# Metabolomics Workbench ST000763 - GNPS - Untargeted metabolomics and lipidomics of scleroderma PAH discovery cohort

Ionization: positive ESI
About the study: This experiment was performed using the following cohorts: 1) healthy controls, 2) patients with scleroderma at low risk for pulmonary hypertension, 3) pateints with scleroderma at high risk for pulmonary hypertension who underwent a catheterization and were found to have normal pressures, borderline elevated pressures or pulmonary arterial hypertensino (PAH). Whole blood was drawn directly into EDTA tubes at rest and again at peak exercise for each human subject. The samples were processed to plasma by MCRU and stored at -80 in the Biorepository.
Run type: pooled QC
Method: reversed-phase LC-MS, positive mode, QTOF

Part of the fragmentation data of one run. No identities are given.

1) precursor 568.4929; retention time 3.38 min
(533.454 | 100)
(551.464 | 62)
(515.445 | 42)
(497.435 | 30)
(279.236 | 16)
(487.443 | 10)
(133.085 | 8)
(550.359 | 8)
(508.233 | 8)
(533.431 | 8)
(357.346 | 7)
(88.113 | 6)
(433.406 | 6)
(265.217 | 6)

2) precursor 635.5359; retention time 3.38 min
(635.529 | 100)
(355.212 | 18)
(59.063 | 10)
(513.326 | 8)
(601.201 | 3)
(319.199 | 2)
(618.194 | 1)
(575.405 | 1)

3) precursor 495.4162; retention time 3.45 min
(495.412 | 100)
(413.266 | 94)
(59.063 | 19)
(477.362 | 10)
(100.112 | 7)
(460.390 | 5)
(366.182 | 4)

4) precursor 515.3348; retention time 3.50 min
(515.332 | 100)
(471.343 | 30)
(453.337 | 15)
(354.339 | 4)
(418.378 | 4)
(480.369 | 4)
(480.391 | 3)
(318.326 | 3)
(175.039 | 2)
(336.335 | 2)
(335.322 | 2)
(480.422 | 2)
(231.100 | 2)
(480.349 | 1)

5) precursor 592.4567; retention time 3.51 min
(592.453 | 100)
(100.113 | 21)
(575.464 | 15)
(557.453 | 13)
(279.232 | 5)
(539.440 | 3)
(521.430 | 2)
(475.390 | 2)
(403.371 | 1)
(83.088 | 1)
(277.209 | 1)
(574.440 | 1)
(575.330 | 1)
(574.489 | 1)

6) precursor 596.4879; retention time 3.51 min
(596.488 | 100)
(561.485 | 79)
(543.477 | 55)
(579.500 | 30)
(100.113 | 19)
(525.464 | 15)
(279.235 | 5)

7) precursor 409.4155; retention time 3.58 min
(149.024 | 100)
(392.287 | 92)
(150.026 | 54)
(100.114 | 20)
(167.034 | 15)
(280.165 | 13)
(168.038 | 8)
(391.359 | 8)
(279.158 | 7)
(262.149 | 4)

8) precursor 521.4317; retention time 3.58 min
(521.430 | 100)
(59.065 | 15)
(100.114 | 9)
(503.371 | 8)
(463.261 | 6)
(486.384 | 4)
(485.355 | 4)
(468.388 | 3)
(461.177 | 3)
(355.167 | 3)
(339.192 | 3)
(101.112 | 3)
(519.660 | 2)
(504.423 | 2)

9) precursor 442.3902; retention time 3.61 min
(407.386 | 100)
(100.113 | 83)
(393.335 | 43)
(425.304 | 31)
(88.114 | 25)
(425.357 | 24)
(343.221 | 14)
(311.291 | 10)
(407.243 | 9)
(389.385 | 9)
(384.322 | 9)
(102.135 | 7)
(281.249 | 7)
(101.113 | 7)

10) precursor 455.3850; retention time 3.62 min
(414.269 | 100)
(59.063 | 24)
(413.257 | 16)
(397.252 | 8)
(100.114 | 6)
(412.242 | 5)
(395.277 | 5)

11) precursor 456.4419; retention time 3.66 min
(456.436 | 100)
(100.113 | 99)
(415.278 | 15)
(421.324 | 14)
(337.306 | 12)
(407.353 | 10)
(88.112 | 8)
(97.100 | 5)
(83.087 | 5)

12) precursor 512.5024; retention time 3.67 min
(327.204 | 100)
(512.499 | 87)
(100.113 | 80)
(477.356 | 44)
(495.384 | 36)
(435.348 | 33)
(421.369 | 33)
(477.395 | 28)
(133.083 | 26)
(467.362 | 25)
(434.334 | 23)
(495.356 | 21)
(379.361 | 20)
(452.340 | 15)

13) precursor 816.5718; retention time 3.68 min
(816.569 | 100)
(798.561 | 16)
(184.073 | 13)
(813.959 | 1)
(716.482 | 1)

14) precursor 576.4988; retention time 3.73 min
(576.492 | 100)
(559.472 | 96)
(279.232 | 39)
(541.461 | 14)
(523.450 | 8)
(100.113 | 7)

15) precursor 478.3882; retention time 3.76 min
(478.383 | 100)
(88.113 | 90)
(88.077 | 29)
(460.376 | 10)

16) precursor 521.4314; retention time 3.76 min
(438.239 | 100)
(504.411 | 43)
(59.065 | 42)
(461.240 | 41)
(184.073 | 26)
(428.354 | 10)

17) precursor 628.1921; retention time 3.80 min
(371.101 | 100)
(355.069 | 97)
(628.193 | 70)
(445.120 | 27)
(266.998 | 24)
(223.063 | 24)
(281.052 | 22)
(341.018 | 18)
(429.089 | 17)
(297.082 | 8)
(593.155 | 8)
(207.032 | 8)
(611.172 | 6)

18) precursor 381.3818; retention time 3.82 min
(294.192 | 100)
(100.117 | 56)
(172.947 | 55)
(339.200 | 31)
(252.170 | 26)
(280.157 | 21)
(84.083 | 17)
(101.116 | 17)
(363.319 | 16)
(349.296 | 16)
(102.126 | 15)
(280.179 | 14)
(254.148 | 13)
(59.062 | 13)

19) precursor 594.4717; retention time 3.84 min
(594.471 | 100)
(477.393 | 28)
(100.112 | 13)
(279.231 | 10)
(559.470 | 9)
(577.479 | 8)
(495.400 | 5)
(445.367 | 5)
(541.464 | 2)
(417.376 | 1)

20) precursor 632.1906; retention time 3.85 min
(632.188 | 100)
(373.099 | 51)
(357.067 | 50)
(375.093 | 38)
(359.064 | 36)
(358.068 | 23)
(449.116 | 22)
(374.098 | 21)
(225.059 | 15)
(223.063 | 14)
(356.069 | 14)
(597.150 | 12)
(268.995 | 11)
(371.095 | 11)

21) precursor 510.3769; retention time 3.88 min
(433.329 | 100)
(417.334 | 31)
(459.353 | 18)
(153.056 | 17)
(493.352 | 14)
(184.076 | 10)
(317.287 | 9)
(100.114 | 8)
(317.275 | 6)
(475.348 | 6)
(492.311 | 6)
(492.360 | 5)
(88.114 | 5)

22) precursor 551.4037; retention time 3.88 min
(551.403 | 100)
(534.457 | 41)
(59.062 | 13)
(497.439 | 12)
(515.424 | 10)
(431.283 | 8)
(498.435 | 7)
(491.245 | 7)
(533.442 | 5)
(452.342 | 5)
(238.150 | 5)
(371.230 | 4)
(516.438 | 3)
(516.461 | 3)

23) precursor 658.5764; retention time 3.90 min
(658.576 | 100)
(598.422 | 58)
(100.112 | 32)
(473.259 | 4)
(317.180 | 4)
(318.177 | 2)

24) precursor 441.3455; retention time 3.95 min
(304.292 | 100)
(100.113 | 78)
(363.304 | 52)
(257.006 | 44)
(424.373 | 42)
(424.348 | 38)
(276.963 | 31)
(406.364 | 28)
(351.315 | 26)
(335.335 | 25)
(303.282 | 24)
(203.187 | 20)
(59.062 | 18)
(320.993 | 16)

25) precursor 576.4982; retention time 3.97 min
(559.470 | 100)
(576.495 | 82)
(279.230 | 65)
(541.456 | 16)
(447.347 | 7)
(523.449 | 5)

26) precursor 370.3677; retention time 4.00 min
(370.371 | 100)
(353.339 | 53)
(100.114 | 31)
(325.325 | 23)
(208.173 | 16)
(325.294 | 11)
(353.308 | 6)
(109.102 | 5)
(173.129 | 4)
(283.169 | 3)
(123.118 | 2)

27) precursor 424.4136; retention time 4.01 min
(100.114 | 100)
(424.415 | 58)
(325.286 | 12)
(239.149 | 10)
(407.344 | 8)
(208.170 | 6)
(83.087 | 4)

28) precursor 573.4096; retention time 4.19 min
(573.411 | 100)
(59.064 | 13)
(556.493 | 2)
(555.238 | 2)
(513.347 | 1)
(513.234 | 1)
(425.207 | 1)
(556.443 | 1)
(111.092 | 1)
(145.102 | 1)
(293.214 | 1)

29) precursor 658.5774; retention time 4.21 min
(658.576 | 100)
(598.417 | 28)
(100.112 | 28)
(623.459 | 3)
(641.500 | 2)
(318.187 | 2)
(88.113 | 1)
(83.086 | 1)
(133.085 | 1)

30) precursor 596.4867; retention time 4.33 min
(596.481 | 100)
(561.489 | 51)
(419.351 | 37)
(579.501 | 23)
(100.113 | 19)
(543.478 | 9)
(479.378 | 9)
(578.484 | 6)
(461.362 | 5)
(263.235 | 4)
(155.069 | 3)
(515.480 | 3)
(279.230 | 3)
(417.381 | 3)
